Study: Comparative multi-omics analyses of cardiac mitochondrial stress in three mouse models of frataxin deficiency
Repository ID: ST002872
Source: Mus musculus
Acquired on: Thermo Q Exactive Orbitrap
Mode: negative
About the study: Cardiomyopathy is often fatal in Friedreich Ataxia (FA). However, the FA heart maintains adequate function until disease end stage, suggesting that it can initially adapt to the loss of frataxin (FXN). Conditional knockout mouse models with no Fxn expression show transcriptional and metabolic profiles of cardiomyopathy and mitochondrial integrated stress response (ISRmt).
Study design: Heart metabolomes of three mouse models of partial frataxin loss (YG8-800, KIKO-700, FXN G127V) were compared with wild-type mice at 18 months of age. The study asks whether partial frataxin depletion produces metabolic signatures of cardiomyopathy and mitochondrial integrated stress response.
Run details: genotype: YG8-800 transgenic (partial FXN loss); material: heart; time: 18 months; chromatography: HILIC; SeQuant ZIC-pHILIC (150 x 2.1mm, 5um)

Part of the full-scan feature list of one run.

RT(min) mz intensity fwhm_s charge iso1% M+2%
8.98 208.054 2.2e4 90 - - -
9.00 262.070 2.4e5 10 1 13 -
9.00 344.072 7.0e4 9 - - -
9.00 265.044 4.8e4 8 - - -
9.00 141.011 3.7e4 35 - - -
9.00 284.051 3.5e4 8 - - -
9.00 272.054 3.0e4 8 - - -
9.00 213.053 2.9e4 10 - - -
9.00 375.104 2.6e4 6 - - -
9.00 202.048 2.3e4 6 - - -
9.00 391.154 2.2e4 9 - - -
9.00 354.032 2.1e4 5 - - -
9.02 238.025 4.2e4 9 - - -
9.02 322.078 3.7e4 9 - - -
9.02 299.073 3.1e4 8 - - -
9.02 383.122 2.5e4 5 - - -
9.02 174.992 2.2e4 39 - - -
9.04 217.003 2.2e5 204 1 7 -
9.06 246.057 5.5e4 48 - - -
9.06 236.992 5.5e4 44 - - -
9.06 285.026 3.8e4 39 - - -
9.06 201.113 3.7e4 18 - - -
9.06 101.981 2.4e4 32 - - -
9.08 223.020 2.4e5 46 - - -
9.08 126.905 1.7e5 12 - - -
9.08 365.031 1.3e5 38 1 21 13
9.08 119.947 5.2e4 38 - - -
9.08 352.092 2.5e4 39 - - -
9.08 381.008 2.5e4 34 - - -
9.08 463.011 2.4e4 18 - - -
9.08 434.095 2.2e4 13 - - -
9.08 178.978 2.0e4 33 - - -
9.10 447.035 6.5e4 39 - - -
9.10 159.077 4.7e4 19 - - -
9.10 119.031 3.2e4 18 - - -
9.10 529.037 2.9e4 33 - - -
9.10 124.986 2.6e4 10 - - -
9.10 261.066 2.3e4 14 - - -
9.13 284.030 4.3e4 39 - - -
9.15 209.969 1.8e5 10 - - -
9.15 317.018 4.6e4 9 - - -
9.15 182.950 4.4e4 9 - - -
9.15 125.991 4.2e4 10 - - -
9.15 299.006 3.6e4 29 - - -
9.15 272.972 2.8e4 5 - - -
9.15 343.037 2.5e4 26 - - -
9.15 189.031 2.4e4 94 - - -
9.15 425.040 2.2e4 25 - - -
9.15 79.957 2.2e4 10 - - -
9.15 288.998 2.1e4 9 - - -
9.17 206.994 1.0e5 10 - - -
9.17 253.055 6.5e4 10 - - -
9.17 392.093 3.3e4 8 - - -
9.17 203.030 2.7e4 86 - - -
9.17 316.058 2.2e4 5 - - -
9.17 228.033 2.1e4 5 - - -
9.17 474.095 2.1e4 7 - - -
9.17 342.043 1.9e4 8 - - -
9.19 250.081 2.8e5 10 1 9 -
9.19 298.957 1.0e5 12 - - -
9.19 226.036 7.5e4 9 - - -
9.19 332.084 5.3e4 10 - - -
9.19 310.089 3.8e4 9 - - -
9.21 176.981 4.8e4 37 - - -
9.23 167.035 8.0e4 20 - - -
9.23 272.098 2.7e4 92 - - -
9.26 145.062 4.1e4 13 - - -
9.26 108.997 3.1e4 16 - - -
9.28 199.038 8.4e4 11 - - -
9.28 255.096 5.4e4 8 - - -
9.28 119.030 3.2e4 75 - - -
9.28 159.041 2.7e4 19 - - -
9.30 103.015 2.4e4 11 - - -
9.30 157.030 2.0e4 8 - - -
9.32 158.034 4.7e4 12 - - -
9.32 296.998 3.8e4 13 - - -
9.32 140.010 3.1e4 15 - - -
9.32 118.023 2.8e4 85 - - -
9.32 258.984 2.4e4 37 - - -
9.34 114.031 1.5e5 12 - - -
9.34 321.043 1.5e5 13 - - -
9.34 214.995 8.9e4 15 - - -
9.34 220.032 8.9e4 15 - - -
9.34 193.013 7.7e4 12 - - -
9.34 97.004 5.2e4 13 - - -
9.34 381.051 4.0e4 13 - - -
9.34 337.063 3.7e4 8 - - -
9.34 195.010 3.0e4 9 - - -
9.34 368.124 3.0e4 12 - - -
9.34 299.048 2.8e4 11 - - -
9.34 463.054 2.6e4 13 - - -
9.34 376.118 2.5e4 7 - - -
9.34 419.065 2.4e4 8 - - -
9.34 125.900 2.3e4 27 - - -
9.37 403.046 4.3e4 13 - - -
9.37 242.014 4.0e4 12 - - -
9.37 216.992 3.5e4 8 - - -
9.37 238.093 2.5e4 28 - - -
9.37 343.025 2.4e4 13 - - -
9.37 485.049 2.0e4 8 - - -
9.39 234.976 2.3e4 49 - - -
9.41 171.066 1.6e5 13 - - -
9.41 173.057 4.7e4 12 - - -
9.41 168.034 3.6e4 11 - - -
9.41 130.042 3.2e4 69 - - -
9.43 244.067 2.1e5 12 - - -
9.43 225.055 5.6e4 11 - - -
9.43 241.093 5.5e4 13 - - -
9.43 434.108 3.1e4 39 - - -
9.43 127.076 2.6e4 48 - - -
9.43 328.060 2.2e4 36 - - -
9.46 154.947 6.1e4 44 - - -
9.46 149.988 5.1e4 106 - - -
9.46 204.970 3.4e4 39 - - -
9.46 177.032 2.6e4 74 - - -
9.46 209.067 2.6e4 12 - - -
9.46 233.978 2.1e4 20 - - -
9.48 232.979 1.6e5 29 - - -
9.48 383.114 1.2e5 11 - - -
9.48 352.105 1.1e5 44 - - -
9.48 232.925 8.1e4 25 - - -
9.48 181.009 6.4e4 46 - - -
9.48 174.955 6.0e4 32 - - -
9.48 205.083 4.3e4 11 - - -
9.48 141.012 3.7e4 58 - - -
9.48 420.145 3.0e4 21 - - -
9.48 280.978 2.6e4 37 - - -
9.48 286.974 2.2e4 33 - - -
9.48 292.946 2.1e4 15 - - -
9.50 116.972 2.0e5 44 - - -
9.50 305.023 1.3e5 43 - - -
9.50 118.969 7.1e4 44 - - -
9.50 246.981 7.0e4 41 - - -
9.50 175.072 6.7e4 11 - - -
9.50 263.012 6.6e4 42 - - -
9.50 345.015 3.9e4 38 - - -
9.50 263.032 3.7e4 12 - - -
9.50 266.006 2.4e4 8 - - -
9.50 410.987 2.1e4 8 - - -
9.50 330.060 2.0e4 36 - - -
9.52 387.026 5.0e4 38 - - -
9.52 328.984 3.6e4 38 - - -
9.52 196.903 2.4e4 18 - - -
9.52 198.976 2.2e4 42 - - -
9.55 195.906 1.1e5 18 - - -
9.55 272.883 9.2e4 17 - - -
9.55 117.929 4.4e4 22 - - -
9.55 130.957 3.1e4 25 - - -
9.55 273.883 2.9e4 12 - - -
9.55 246.042 2.7e4 7 - - -
9.55 338.109 2.3e4 9 - - -
9.55 248.057 2.2e4 37 - - -
9.57 164.039 1.1e5 9 - - -
9.57 286.912 9.4e4 22 - - -
9.57 173.957 7.5e4 30 - - -
9.57 149.987 5.4e4 76 - - -
9.57 119.039 4.4e4 101 - - -
9.57 152.996 4.4e4 14 - - -
9.57 288.909 4.2e4 22 - - -
9.57 141.024 2.5e4 20 - - -
9.57 178.973 2.4e4 39 - - -
9.59 313.931 8.4e4 22 - - -
9.59 150.001 5.2e4 24 - - -
9.59 128.010 5.1e4 53 - - -
9.59 177.048 2.8e4 16 - - -
9.61 210.932 2.1e5 29 - - -
9.61 302.073 3.6e4 13 - - -
9.61 236.953 3.2e4 26 - - -
9.61 192.911 3.1e4 20 - - -
9.61 277.051 2.2e4 6 - - -
9.61 888.134 2.1e4 6 - - -
9.63 204.088 8.1e4 10 - - -
9.63 209.934 5.3e4 32 - - -
9.63 455.097 4.1e4 14 - - -
9.63 237.950 2.6e4 20 - - -
9.63 390.981 2.3e4 8 - - -
9.63 87.130 2.1e4 5 - - -
9.65 806.131 1.6e5 10 1 37 -
9.65 294.068 1.2e5 10 - - -
9.65 275.054 6.6e4 14 - - -
9.65 406.902 3.8e4 24 - - -
9.65 146.082 3.2e4 13 - - -
9.65 316.050 2.7e4 5 - - -
9.65 828.113 2.2e4 5 - - -
9.67 937.201 6.4e4 9 1 34 -
9.67 234.047 5.2e4 7 - - -
9.67 354.077 4.0e4 6 - - -
9.67 376.071 3.5e4 6 - - -
9.67 372.971 2.6e4 8 - - -
9.67 201.018 2.5e4 20 - - -
9.67 217.108 2.5e4 5 - - -
9.67 139.007 2.5e4 33 - - -
9.67 959.183 2.5e4 5 - - -
9.69 149.045 2.3e5 20 - - -
9.69 134.895 1.2e5 28 - - -
9.69 365.116 7.9e4 9 - - -
9.69 136.892 3.9e4 18 - - -
9.69 305.096 3.6e4 6 - - -
9.69 87.131 3.6e4 7 - - -
9.69 250.021 2.6e4 7 - - -
